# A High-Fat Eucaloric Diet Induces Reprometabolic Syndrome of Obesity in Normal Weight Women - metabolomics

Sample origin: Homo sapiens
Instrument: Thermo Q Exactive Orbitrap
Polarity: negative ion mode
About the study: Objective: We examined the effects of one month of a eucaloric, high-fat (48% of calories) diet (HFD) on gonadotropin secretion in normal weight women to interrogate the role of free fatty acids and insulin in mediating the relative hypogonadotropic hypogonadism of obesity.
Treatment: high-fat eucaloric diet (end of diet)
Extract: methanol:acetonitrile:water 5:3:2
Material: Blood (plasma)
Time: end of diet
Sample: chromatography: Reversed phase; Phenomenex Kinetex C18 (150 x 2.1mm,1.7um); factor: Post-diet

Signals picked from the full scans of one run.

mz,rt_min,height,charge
473.364,2.98,9.4e4,-
248.080,2.98,8.3e4,-
729.626,2.98,4.5e5,1
297.153,2.98,4.4e5,-
716.524,2.98,3.1e5,1
374.281,2.98,2.7e5,-
807.603,2.98,2.6e5,1
128.034,2.98,2.4e5,-
355.159,2.98,2.4e5,-
353.281,2.98,2.2e5,-
573.453,2.98,2.2e5,-
320.271,2.98,1.9e5,-
65.171,2.98,1.9e5,-
495.318,2.98,1.7e5,-
367.297,2.98,1.6e5,-
65.059,2.98,1.6e5,-
160.087,2.98,1.3e5,-
220.084,2.98,1.2e5,-
231.100,2.98,1.2e5,-
213.078,2.98,1.2e5,-
87.839,2.98,1.1e5,-
190.062,2.98,1.1e5,-
253.084,2.98,1.1e5,-
132.922,2.98,1.0e5,-
141.066,2.98,9.1e4,-
128.024,2.98,8.0e4,-
85.173,2.98,8.0e4,-
559.471,2.99,3.5e5,-
339.266,2.99,1.4e5,-
194.049,2.99,1.1e5,-
141.029,2.99,9.7e4,-
521.334,3.00,2.1e5,-
539.496,3.00,1.9e5,-
94.028,3.00,1.5e5,-
75.007,3.00,9.3e4,-
67.029,3.01,3.9e5,-
224.094,3.01,3.4e5,-
228.089,3.01,3.3e5,-
125.034,3.01,3.1e5,-
400.297,3.01,3.1e5,-
